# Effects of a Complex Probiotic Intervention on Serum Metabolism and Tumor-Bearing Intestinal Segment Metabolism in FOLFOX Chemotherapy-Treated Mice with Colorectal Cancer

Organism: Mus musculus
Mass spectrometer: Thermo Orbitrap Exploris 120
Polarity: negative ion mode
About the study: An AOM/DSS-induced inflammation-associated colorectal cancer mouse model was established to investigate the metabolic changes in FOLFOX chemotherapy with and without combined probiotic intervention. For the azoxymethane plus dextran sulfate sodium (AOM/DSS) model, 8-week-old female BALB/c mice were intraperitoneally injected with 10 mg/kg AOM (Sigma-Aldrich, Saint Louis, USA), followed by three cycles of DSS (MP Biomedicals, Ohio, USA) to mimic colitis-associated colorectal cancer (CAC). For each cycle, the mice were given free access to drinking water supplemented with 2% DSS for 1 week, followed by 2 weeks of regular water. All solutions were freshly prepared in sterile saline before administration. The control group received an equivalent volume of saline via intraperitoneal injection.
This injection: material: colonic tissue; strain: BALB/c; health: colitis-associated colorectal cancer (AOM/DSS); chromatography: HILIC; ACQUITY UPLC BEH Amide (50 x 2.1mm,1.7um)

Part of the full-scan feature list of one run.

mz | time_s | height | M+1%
356.169 | 112 | 2.0e5 | -
137.024 | 112 | 1.9e5 | -
218.066 | 112 | 1.5e5 | -
833.515 | 113 | 1.7e6 | -
100.004 | 113 | 1.6e6 | -
556.318 | 113 | 7.6e5 | -
508.339 | 113 | 6.8e5 | -
532.338 | 113 | 4.8e5 | -
171.040 | 113 | 2.9e5 | -
680.351 | 113 | 2.6e5 | -
118.014 | 113 | 2.3e5 | -
571.334 | 113 | 1.5e5 | -
369.226 | 113 | 1.8e6 | 23
325.105 | 113 | 1.6e6 | 14
568.360 | 113 | 1.4e6 | 35
408.250 | 113 | 1.0e6 | 26
441.087 | 113 | 8.1e5 | -
704.361 | 113 | 7.4e5 | 44
914.436 | 113 | 7.0e5 | -
658.356 | 113 | 6.8e5 | -
807.498 | 113 | 5.6e5 | -
349.075 | 113 | 5.0e5 | -
560.283 | 113 | 4.9e5 | -
188.056 | 113 | 4.4e5 | -
365.049 | 113 | 4.2e5 | -
593.354 | 113 | 3.3e5 | -
827.409 | 113 | 2.0e5 | -
352.123 | 114 | 1.9e6 | 21
281.050 | 114 | 1.1e6 | -
1058.512 | 114 | 1.0e6 | -
432.222 | 114 | 9.9e5 | 22
303.049 | 114 | 9.8e5 | -
687.184 | 114 | 9.4e5 | -
280.066 | 114 | 8.1e5 | -
263.039 | 114 | 7.8e5 | -
235.108 | 114 | 7.8e5 | -
241.057 | 114 | 6.9e5 | -
730.376 | 114 | 2.4e5 | -
223.038 | 114 | 1.9e5 | -
530.171 | 114 | 1.8e5 | -
504.307 | 115 | 1.1e6 | 30
396.122 | 115 | 9.9e5 | -
571.128 | 115 | 8.0e5 | -
557.134 | 115 | 7.0e5 | 28
608.354 | 115 | 6.8e5 | 39
573.105 | 115 | 5.7e5 | -
599.150 | 115 | 5.4e5 | -
598.369 | 115 | 5.3e5 | -
494.323 | 115 | 4.7e5 | -
786.403 | 115 | 4.3e5 | -
774.401 | 115 | 4.3e5 | -
459.117 | 115 | 4.2e5 | -
305.046 | 115 | 3.8e5 | -
115.021 | 115 | 3.7e5 | -
1093.480 | 115 | 3.6e5 | -
366.103 | 115 | 3.4e5 | -
282.082 | 115 | 3.2e5 | -
222.043 | 115 | 3.2e5 | -
1001.655 | 115 | 3.1e5 | -
239.076 | 115 | 2.8e5 | -
492.307 | 115 | 2.8e5 | -
352.088 | 115 | 2.7e5 | -
772.386 | 115 | 1.9e5 | -
596.356 | 115 | 1.7e5 | -
1016.465 | 115 | 1.9e6 | 50
975.637 | 115 | 1.8e6 | 54
825.398 | 115 | 1.4e6 | 44
530.299 | 115 | 1.0e6 | 29
672.333 | 115 | 1.0e6 | 23
1079.685 | 115 | 8.6e5 | 47
743.406 | 115 | 8.5e5 | -
1049.674 | 115 | 6.3e5 | 64
300.191 | 115 | 5.0e5 | -
798.378 | 115 | 4.5e5 | 54
84.712 | 115 | 3.6e5 | -
83.155 | 115 | 3.0e5 | -
360.111 | 115 | 2.8e5 | -
874.417 | 115 | 2.8e5 | -
202.040 | 115 | 2.3e5 | -
70.260 | 115 | 2.2e5 | -
241.046 | 115 | 2.0e5 | -
413.289 | 115 | 1.6e5 | -
179.055 | 116 | 1.9e6 | -
265.118 | 116 | 1.6e6 | -
973.622 | 116 | 1.1e6 | 57
217.011 | 116 | 1.1e6 | -
670.318 | 116 | 6.7e5 | -
741.391 | 116 | 5.1e5 | -
291.056 | 116 | 4.1e5 | -
696.368 | 116 | 3.5e5 | -
417.151 | 116 | 3.3e5 | -
552.328 | 117 | 1.9e6 | 28
582.339 | 117 | 1.3e6 | -
1014.450 | 117 | 1.2e6 | 53
540.328 | 117 | 1.1e6 | 32
959.604 | 117 | 1.0e6 | 46
453.164 | 117 | 8.9e5 | -
390.168 | 117 | 8.1e5 | -
961.619 | 117 | 6.6e5 | 53
774.439 | 117 | 6.6e5 | -
